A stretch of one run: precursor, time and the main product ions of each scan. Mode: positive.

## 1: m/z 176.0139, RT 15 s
55.9354	45
72.9380	7
78.9978	9
88.9691	6
90.9484	5
97.0083	42
106.9926	41
125.0030	100
128.9512	25
135.9457	14
146.9616	17
153.9557	8
158.0032	25
176.0136	13

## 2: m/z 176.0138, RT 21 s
55.9353	44
72.9379	6
78.9977	11
88.9691	7
90.9485	6
97.0083	48
106.9926	45
125.0029	100
128.9512	27
135.9456	14
146.9615	18
153.9561	9
158.0032	26
176.0140	13

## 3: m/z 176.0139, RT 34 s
55.9354	29
72.9379	6
78.9978	10
88.9691	5
90.9484	5
97.0083	36
106.9925	44
125.0029	100
128.9512	20
135.9455	12
146.9618	18
153.9560	6
158.0032	21
176.0138	11

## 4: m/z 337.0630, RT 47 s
62.9826	7
114.8937	5
116.8915	3
132.0036	16
138.0529	4
146.0190	7
175.0455	5
178.0088	5
203.0772	7
204.0247	15
233.0515	4
247.0680	3
279.0565	13
337.0624	100

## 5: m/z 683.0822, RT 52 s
163.1257	4
185.0732	6
189.9005	5
193.9799	5
300.9963	20
331.0541	12
390.9918	100
456.2246	5
550.8735	5
683.0829	59

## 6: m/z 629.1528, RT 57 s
62.9827	3
132.0034	10
138.0530	5
146.0195	4
175.0461	4
203.0770	6
204.0245	13
217.0570	4
233.0517	3
247.0669	4
279.0563	8
315.0802	15
337.0620	100
629.1531	32

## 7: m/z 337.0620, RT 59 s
62.9827	8
72.0815	3
132.0037	16
138.0531	4
146.0195	6
175.0457	6
178.0088	4
203.0768	8
204.0245	14
221.0869	3
233.0519	3
261.0466	3
279.0564	11
337.0620	100

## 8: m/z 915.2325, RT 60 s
56.9657	11
225.0559	7
243.0656	6
269.0458	4
287.0560	14
305.0664	4
331.0529	100
623.1380	22

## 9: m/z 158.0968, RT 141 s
53.0395	7
55.9353	22
70.9426	4
78.9978	14
90.9484	3
95.0499	5
97.0083	62
106.9925	45
111.9688	7
125.0029	100
128.9509	5
141.0180	5
146.9616	4
158.0966	65

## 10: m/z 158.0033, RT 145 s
53.0395	8
55.9353	14
70.9426	3
78.9978	12
95.0499	5
97.0083	65
106.9925	46
111.9689	7
125.0029	100
128.9511	5
129.9795	4
146.9615	3

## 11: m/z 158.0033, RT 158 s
53.0394	7
55.9353	18
70.9426	4
72.9378	4
78.9978	12
95.0498	5
97.0082	64
106.9925	43
111.9689	7
125.0029	100
128.9509	4

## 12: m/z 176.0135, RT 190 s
55.9352	15
78.9977	7
97.0081	45
102.0554	4
106.9923	49
125.0027	100
128.9511	9
135.9454	5
146.9614	9
153.9558	5
158.0027	26
176.0138	11

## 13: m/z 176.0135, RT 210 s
55.9352	18
78.9977	9
97.0081	51
102.0553	4
106.9923	49
125.0027	100
125.9611	4
128.9508	13
130.0653	4
135.9455	5
146.9616	10
158.0028	25
176.0137	13

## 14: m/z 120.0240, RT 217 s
69.4437	6
85.1373	5
93.0704	35
103.0546	100

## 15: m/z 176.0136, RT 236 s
55.9352	18
72.9378	4
78.9978	8
88.9690	3
97.0081	44
102.0554	4
106.9923	46
125.0027	100
128.9509	10
135.9456	5
146.9615	8
158.0029	24
176.0134	14

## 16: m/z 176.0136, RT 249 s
55.9353	15
78.9976	10
88.9690	4
97.0081	44
106.9923	43
125.0027	100
128.9511	10
135.9455	4
146.9616	6
158.0029	25
176.0136	10

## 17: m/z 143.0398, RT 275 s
68.0699	17
69.0342	77
69.0509	25
97.0083	36
120.0239	100
125.0233	25

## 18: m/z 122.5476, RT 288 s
55.0554	30
56.0504	52
56.9656	100
67.0552	27
68.9755	31
79.0550	28
80.0501	64
81.0702	28
95.0496	60
96.0447	30
100.0247	29
104.0709	47

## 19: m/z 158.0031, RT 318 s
55.9352	4
78.9977	13
97.0081	65
106.9924	43
120.0239	5
125.0028	100
130.0081	8
130.0652	4
148.0187	12

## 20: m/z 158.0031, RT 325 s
55.9352	4
78.9977	16
95.0854	3
97.0081	66
106.9924	44
120.0240	7
125.0027	100
130.0081	7
130.0653	6
141.0185	3
148.0188	13

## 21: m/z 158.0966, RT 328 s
53.0394	2
55.9352	4
78.9977	10
95.0862	3
97.0081	53
106.9923	32
120.0239	4
125.0027	74
130.0081	6
141.0183	5
148.0188	9
158.0965	100

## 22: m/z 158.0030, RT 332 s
78.9975	13
95.0860	4
97.0081	66
106.9923	44
120.0239	6
125.0027	100
130.0081	8
141.0179	4
148.0186	13
158.0031	3

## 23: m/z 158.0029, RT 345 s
78.9977	14
95.0863	3
97.0081	65
106.9924	40
112.0759	3
120.0237	8
125.0027	100
130.0080	9
141.0184	5
148.0186	14
158.0030	3

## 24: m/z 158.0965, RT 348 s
78.9976	11
97.0081	58
106.9923	37
120.0237	5
125.0027	81
130.0078	8
141.0179	7
148.0184	10
158.0964	100

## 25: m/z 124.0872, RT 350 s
80.0499	16
96.0448	26
96.0531	14
112.0397	42
124.0869	100

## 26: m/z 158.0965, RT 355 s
55.9353	4
78.9976	11
95.0496	3
97.0081	48
106.9923	31
120.0238	5
125.0027	76
130.0081	8
141.0178	8
148.0185	11
158.0965	100

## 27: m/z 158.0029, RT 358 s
78.9977	14
97.0081	71
106.9923	49
120.0237	8
125.0027	100
130.0085	11
141.0182	6
148.0184	11
158.0031	5

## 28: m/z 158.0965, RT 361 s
55.9351	5
78.9978	12
97.0081	53
106.9922	32
112.1123	3
120.0238	5
125.0027	80
130.0081	7
141.0184	6
148.0185	10
158.0965	100

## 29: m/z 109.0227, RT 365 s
67.0549	100
69.0036	50
73.0464	28
81.0706	49

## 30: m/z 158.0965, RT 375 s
55.9352	3
67.9343	5
72.0448	2
78.9977	10
97.0081	46
106.9924	29
112.1126	2
120.0238	4
125.0027	65
130.0080	6
141.0183	6
148.0185	10
158.0965	100

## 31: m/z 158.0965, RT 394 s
55.9353	3
78.9977	10
97.0081	51
106.9923	28
120.0238	5
125.0028	80
130.0081	10
141.0180	8
148.0185	12
158.0965	100

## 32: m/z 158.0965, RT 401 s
55.9351	3
78.9976	9
97.0081	53
106.9923	37
120.0239	4
125.0027	73
130.0080	8
141.0185	6
148.0185	12
158.0965	100

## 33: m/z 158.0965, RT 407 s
78.9977	8
97.0081	43
106.9923	29
120.0237	5
125.0027	69
130.0083	7
141.0184	7
148.0184	9
158.0965	100

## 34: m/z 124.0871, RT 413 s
96.0447	20
112.0398	21
124.0869	100

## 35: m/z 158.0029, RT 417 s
55.9353	5
58.0658	4
78.9977	14
97.0081	74
106.9924	43
120.0241	9
125.0027	100
130.0083	11
141.0181	4
148.0185	17

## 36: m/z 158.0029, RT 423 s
55.9351	4
78.9978	16
97.0081	67
106.9923	46
120.0238	7
125.0027	100
130.0080	11
141.0184	5
148.0186	17
158.0030	4

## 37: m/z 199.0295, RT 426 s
55.9353	12
74.0972	35
78.9977	8
97.0082	35
100.0759	7
106.9923	53
120.0238	3
125.0027	100
128.9509	6
130.0080	9
146.9615	4
148.0184	12
158.0029	56
176.0135	24

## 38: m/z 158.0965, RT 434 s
55.9353	2
78.9977	10
97.0081	46
106.9924	28
113.0236	2
120.0239	4
125.0028	65
130.0081	8
141.0179	6
148.0184	12
158.0965	100

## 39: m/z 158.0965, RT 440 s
55.9352	3
78.9977	10
97.0081	49
106.9924	31
120.0237	7
125.0027	69
130.0082	8
141.0184	5
148.0184	11
158.0965	100

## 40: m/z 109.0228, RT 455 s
67.0551	93
68.0504	100

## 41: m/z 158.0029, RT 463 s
78.9977	13
97.0081	64
102.0915	3
106.9924	37
120.0237	8
125.0028	100
130.0080	14
141.0183	8
148.0185	15

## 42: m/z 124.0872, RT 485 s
94.0401	9
96.0451	12
112.0399	29
113.9945	9
124.0870	100

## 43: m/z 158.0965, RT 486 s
55.9351	3
78.9977	9
97.0081	48
106.9923	33
113.0241	2
117.9601	3
120.0237	6
125.0027	72
130.0080	8
141.0184	9
148.0186	10
158.0964	100

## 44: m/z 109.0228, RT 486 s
68.0503	100
81.0709	93

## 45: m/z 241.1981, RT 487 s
56.9569	3
57.0707	8
58.0615	3
75.0267	35
90.8754	3
93.0372	100
116.0530	19
175.0544	4
200.2005	7
241.1985	22

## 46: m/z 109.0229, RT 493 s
67.0550	100
68.0504	39
81.0705	35
87.0046	31

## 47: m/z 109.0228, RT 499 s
67.0549	100
68.0503	53
87.0047	33

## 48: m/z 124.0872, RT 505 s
68.9575	7
96.0451	17
112.0396	31
124.0872	100

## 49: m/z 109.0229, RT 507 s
55.9493	51
67.0549	100
68.0501	92
88.0193	45

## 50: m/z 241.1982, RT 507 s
55.0549	4
57.0705	4
67.0547	5
75.0268	34
93.0372	100
115.0577	4
116.0531	22
191.2145	4
200.2013	5
241.1982	30

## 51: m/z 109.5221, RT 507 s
61.7876	46
68.3087	100
72.9378	74
81.8991	44
82.5926	52
96.7168	62

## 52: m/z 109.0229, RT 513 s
67.0548	100
68.0500	88
69.0884	69
72.9376	66
96.0091	76

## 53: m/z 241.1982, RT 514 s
57.0707	7
67.0550	3
75.0269	34
81.0706	4
93.0372	100
113.8567	3
116.0529	18
200.2009	7
241.1984	28

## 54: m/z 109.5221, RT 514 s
54.8941	31
65.0393	33
72.9379	100
87.0048	71

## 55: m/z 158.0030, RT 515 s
55.9352	3
78.9978	16
95.0860	3
97.0082	73
106.9924	51
112.1123	3
120.0239	7
125.0027	100
130.0081	13
141.0186	6
148.0184	17
158.0026	5

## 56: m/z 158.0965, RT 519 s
55.9351	4
56.0504	2
72.0450	2
78.9978	10
97.0081	51
106.9923	30
112.0766	2
120.0238	6
125.0027	61
130.0083	8
141.0183	10
148.0184	12
158.0965	100

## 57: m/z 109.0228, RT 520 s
67.0550	100
67.8810	77
67.8841	47
68.0499	51
72.9377	47
81.0708	47
90.9484	44
104.9865	38

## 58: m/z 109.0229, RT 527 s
50.9077	35
67.0550	93
68.0502	100
72.9379	51
81.0706	53
82.0659	42
87.0044	43

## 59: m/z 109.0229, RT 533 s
67.0548	95
68.0504	46
72.9377	69
85.0610	42
87.0046	100

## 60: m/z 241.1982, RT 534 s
57.0707	4
75.0267	33
93.0372	100
115.0578	4
116.0529	18
200.2011	5
241.1983	25

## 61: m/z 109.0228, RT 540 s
64.0965	37
67.0549	100
68.0503	82
72.9379	78
87.0044	65
90.9487	36
104.9830	37

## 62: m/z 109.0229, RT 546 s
67.0550	100
68.0504	53
72.9379	43
81.0706	52
87.0047	28

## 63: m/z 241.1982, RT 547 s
57.0707	5
62.9906	3
67.0550	4
75.0269	39
81.0707	4
93.0373	100
95.0861	3
115.0578	4
116.0527	20
152.8292	3
200.2009	5
241.1975	28

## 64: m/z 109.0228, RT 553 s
52.9859	50
67.0549	100
68.0502	53
72.9380	57
87.0048	75

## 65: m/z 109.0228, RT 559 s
60.9477	38
67.0549	100
68.0502	97
70.9181	35
81.0703	60

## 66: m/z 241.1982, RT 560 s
55.0552	4
57.0708	5
69.0708	4
75.0267	54
83.0860	3
93.0372	100
95.0861	3
115.0578	7
116.0528	25
137.9464	3
200.2015	7
241.1980	37

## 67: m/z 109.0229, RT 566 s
61.9469	33
67.0549	100
68.0501	100
70.9425	47
72.9376	40
81.0704	50
87.0052	37
90.9482	54

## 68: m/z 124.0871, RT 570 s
83.0709	6
96.0448	18
112.0397	27
124.0871	100

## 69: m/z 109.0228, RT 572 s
67.0550	100
68.0502	84
70.9248	32
72.9378	75
87.0046	70

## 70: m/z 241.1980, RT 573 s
69.0926	3
75.0268	37
81.0704	3
93.0372	100
115.0577	3
116.0530	18
200.2014	6
241.1976	27

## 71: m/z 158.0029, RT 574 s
55.9352	5
75.9361	3
78.9977	14
97.0081	65
106.9923	41
120.0237	10
125.0027	100
130.0082	12
141.0182	11
148.0184	19

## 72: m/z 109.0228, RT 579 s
55.9353	40
67.0549	100
68.0502	78
72.9378	81
81.0345	32
81.9061	28
87.0046	98

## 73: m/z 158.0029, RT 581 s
55.9353	4
78.9978	14
97.0081	74
106.9923	44
112.0761	4
112.1124	4
120.0240	8
125.0027	100
128.9513	3
130.0083	16
141.0183	9
148.0185	19

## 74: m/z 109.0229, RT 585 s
67.0549	100
68.0503	51
72.9376	71
81.0703	46
84.0034	31
87.0047	41
90.9483	47

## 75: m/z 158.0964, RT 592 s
55.9353	3
58.0660	2
78.9977	5
97.0081	30
106.9924	19
112.1123	3
117.9601	1
120.0239	5
125.0028	43
130.0082	6
141.0185	9
148.0185	11
158.0965	100

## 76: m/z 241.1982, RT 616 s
62.9904	4
75.0267	31
93.0372	100
116.0529	22
200.2010	5
241.1978	30

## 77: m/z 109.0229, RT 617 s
55.0546	48
67.0550	89
68.0503	100
71.9408	51
72.9378	77
81.0704	39
87.0045	91
88.9032	36
90.9484	39
107.0040	43

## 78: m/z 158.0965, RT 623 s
55.9352	3
58.0659	2
78.9976	6
97.0082	35
106.9856	2
106.9923	19
112.1121	2
117.9599	3
120.0238	4
125.0027	45
130.0080	5
141.0181	8
148.0184	8
158.0965	100

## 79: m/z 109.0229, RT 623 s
67.0551	100
68.0504	67
72.9378	89
87.0048	75
90.9487	47

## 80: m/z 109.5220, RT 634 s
54.0762	49
72.9379	100
105.0303	52

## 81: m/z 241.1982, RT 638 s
57.0706	4
75.0267	39
93.0372	100
95.0862	4
115.0577	5
116.0529	25
200.2009	21
241.1981	30

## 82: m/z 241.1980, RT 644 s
55.0552	4
57.0707	5
75.0268	39
93.0372	100
115.0576	6
116.0529	26
200.2007	22
213.1661	3
241.1981	31

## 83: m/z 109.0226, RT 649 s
67.0550	100
68.0502	62
72.9376	62
87.0044	77

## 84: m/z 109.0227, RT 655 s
55.9353	53
60.9704	39
67.0551	100
68.0503	77
72.9378	80
81.0703	43
87.0043	63
90.9483	77
106.0501	42

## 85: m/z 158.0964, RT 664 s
55.9351	3
78.9977	5
97.0081	25
106.9924	15
112.1124	3
113.0231	2
117.9596	2
120.0240	4
125.0027	33
130.0082	5
141.0182	9
142.9112	2
148.0185	7
158.0965	100

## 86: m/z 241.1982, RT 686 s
55.0550	3
75.0268	36
81.0706	3
93.0373	100
115.0578	8
116.0530	27
200.2012	12
241.1981	33

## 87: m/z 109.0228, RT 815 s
59.6531	50
67.3805	44
69.0901	100
70.4608	46
72.9378	75
89.1810	51

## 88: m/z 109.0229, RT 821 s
68.0504	90
69.0895	87
70.9424	46
72.9379	100

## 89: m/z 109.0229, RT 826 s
63.8165	25
72.9378	57
79.8596	31
82.4375	25
84.6520	23
87.0048	37
96.7187	100

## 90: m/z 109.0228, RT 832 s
54.1305	50
65.8881	44
68.0502	64
68.6054	100
72.5321	45
75.8382	45
96.7185	72

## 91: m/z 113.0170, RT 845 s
58.0660	100
71.0842	50
88.1230	53
96.0447	57

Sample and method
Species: Mus musculus domesticus
Mass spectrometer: Q Exactive
Material: serum
Data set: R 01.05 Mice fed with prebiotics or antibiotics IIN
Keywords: Mice serum, antibiotics, prebiotics
MassIVE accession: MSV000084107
